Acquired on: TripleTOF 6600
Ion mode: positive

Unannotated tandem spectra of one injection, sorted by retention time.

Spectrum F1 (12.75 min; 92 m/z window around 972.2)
• [288.920, 45]
• [663.530, 38]
• [669.598, 56]
• [673.618, 38]
• [676.663, 46]
• [704.626, 42]
• [723.608, 42]
• [758.621, 59]
• [765.502, 38]
• [784.455, 38]
• [802.435, 100]
• [807.507, 39]
• [818.647, 39]
• [825.511, 45]
• [827.534, 45]
• [838.709, 34]
• [859.564, 75]
• [860.513, 43]
• [871.446, 35]
• [876.493, 52]
• [884.588, 35]
• [903.557, 41]

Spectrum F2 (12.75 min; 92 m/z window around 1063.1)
• [694.665, 55]
• [764.647, 58]
• [778.572, 50]
• [784.558, 100]
• [830.500, 51]
• [838.557, 60]
• [846.706, 78]
• [848.607, 61]
• [849.483, 78]
• [856.556, 70]
• [865.491, 53]
• [868.563, 53]
• [880.477, 79]
• [882.563, 53]
• [898.501, 71]
• [898.646, 62]
• [909.649, 72]
• [916.458, 68]
• [922.506, 72]
• [927.517, 73]
• [962.315, 55]
• [969.379, 65]

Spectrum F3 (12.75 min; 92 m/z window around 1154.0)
• [857.537, 49]
• [876.403, 53]
• [877.457, 66]
• [883.569, 53]
• [890.569, 46]
• [893.404, 47]
• [901.503, 47]
• [902.488, 87]
• [905.424, 60]
• [917.506, 54]
• [922.512, 54]
• [928.537, 58]
• [934.431, 61]
• [946.563, 62]
• [947.456, 55]
• [959.358, 62]
• [965.461, 48]
• [1007.354, 56]
• [1032.522, 100]
• [1036.432, 50]
• [1044.461, 65]
• [1056.313, 54]

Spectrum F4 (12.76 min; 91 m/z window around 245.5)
• [149.020, 27]
• [181.021, 11]
• [182.958, 40]
• [190.935, 17]
• [205.081, 22]
• [207.029, 20]
• [208.941, 11]
• [214.913, 20]
• [215.123, 13]
• [217.102, 32]
• [223.060, 46]
• [223.984, 27]
• [238.914, 13]
• [239.085, 24]
• [240.911, 17]
• [269.955, 98]
• [271.186, 12]
• [271.953, 100]
• [273.162, 12]
• [273.950, 21]
• [279.155, 36]
• [281.048, 23]

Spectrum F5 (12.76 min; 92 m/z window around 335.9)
• [214.912, 7]
• [254.865, 7]
• [272.876, 9]
• [281.048, 100]
• [282.050, 23]
• [283.047, 18]
• [293.207, 7]
• [297.079, 60]
• [298.078, 17]
• [299.064, 26]
• [301.136, 56]
• [302.137, 10]
• [308.083, 11]
• [309.201, 7]
• [313.900, 13]
• [333.200, 10]
• [335.216, 10]
• [351.212, 11]
• [355.066, 8]
• [358.884, 13]
• [360.882, 17]
• [371.100, 8]

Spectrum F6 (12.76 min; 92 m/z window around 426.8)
• [214.912, 22]
• [341.014, 23]
• [369.797, 22]
• [371.792, 27]
• [392.811, 20]
• [393.290, 25]
• [399.342, 27]
• [401.222, 21]
• [404.791, 35]
• [408.784, 23]
• [413.264, 25]
• [414.811, 23]
• [421.325, 22]
• [441.795, 62]
• [442.801, 23]
• [443.794, 41]
• [445.790, 49]
• [447.789, 27]
• [449.786, 100]
• [450.787, 21]
• [451.798, 24]
• [453.778, 45]

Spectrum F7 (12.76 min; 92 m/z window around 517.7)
• [367.794, 6]
• [369.799, 7]
• [371.791, 30]
• [372.796, 6]
• [404.788, 9]
• [413.800, 6]
• [439.802, 17]
• [441.797, 100]
• [442.796, 33]
• [443.799, 31]
• [445.792, 93]
• [446.796, 24]
• [447.794, 15]
• [449.788, 31]
• [450.791, 9]
• [459.806, 19]
• [460.808, 6]
• [461.809, 7]
• [463.803, 12]
• [482.826, 12]
• [483.828, 8]
• [486.819, 8]

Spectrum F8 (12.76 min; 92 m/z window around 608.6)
• [214.911, 71]
• [355.066, 100]
• [470.747, 52]
• [477.705, 48]
• [497.745, 53]
• [498.631, 53]
• [506.803, 54]
• [512.682, 83]
• [525.663, 55]
• [526.832, 59]
• [532.682, 70]
• [533.713, 55]
• [534.703, 68]
• [541.665, 60]
• [543.764, 47]
• [549.768, 54]
• [552.731, 48]
• [552.789, 69]
• [553.690, 74]
• [554.733, 87]
• [592.751, 49]
• [610.185, 52]

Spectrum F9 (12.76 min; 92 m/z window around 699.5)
• [355.063, 59]
• [448.764, 78]
• [520.740, 58]
• [548.617, 54]
• [560.695, 45]
• [562.667, 100]
• [567.711, 53]
• [574.527, 45]
• [575.698, 55]
• [578.650, 51]
• [586.683, 46]
• [599.640, 57]
• [600.730, 46]
• [601.665, 49]
• [607.579, 73]
• [615.693, 68]
• [617.609, 52]
• [626.665, 100]
• [628.187, 53]
• [637.562, 53]
• [639.643, 53]
• [656.689, 67]

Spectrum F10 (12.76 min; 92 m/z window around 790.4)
• [533.723, 77]
• [555.735, 79]
• [563.179, 79]
• [578.651, 84]
• [590.665, 73]
• [591.673, 97]
• [592.621, 77]
• [621.691, 79]
• [635.668, 76]
• [639.576, 76]
• [640.603, 76]
• [643.720, 85]
• [660.677, 69]
• [669.631, 78]
• [681.637, 100]
• [698.624, 88]
• [700.599, 79]
• [705.710, 71]
• [728.596, 81]
• [733.641, 72]
• [734.567, 90]
• [750.344, 82]

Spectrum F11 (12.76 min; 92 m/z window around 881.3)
• [288.923, 63]
• [598.614, 54]
• [616.751, 55]
• [617.567, 61]
• [645.544, 100]
• [654.537, 63]
• [667.617, 60]
• [678.540, 67]
• [695.052, 58]
• [698.563, 58]
• [709.574, 79]
• [727.527, 60]
• [734.542, 90]
• [743.695, 54]
• [744.600, 50]
• [746.451, 87]
• [759.588, 54]
• [762.538, 61]
• [767.596, 68]
• [791.636, 55]
• [798.605, 56]
• [815.609, 56]

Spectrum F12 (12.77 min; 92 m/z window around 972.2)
• [705.757, 64]
• [739.574, 58]
• [742.575, 55]
• [750.485, 81]
• [756.489, 52]
• [761.579, 100]
• [769.575, 52]
• [789.642, 68]
• [793.598, 53]
• [801.609, 68]
• [807.573, 57]
• [814.572, 92]
• [815.474, 69]
• [824.547, 69]
• [832.508, 62]
• [834.546, 70]
• [840.671, 70]
• [849.520, 47]
• [854.470, 71]
• [856.670, 63]
• [890.538, 48]
• [902.519, 48]
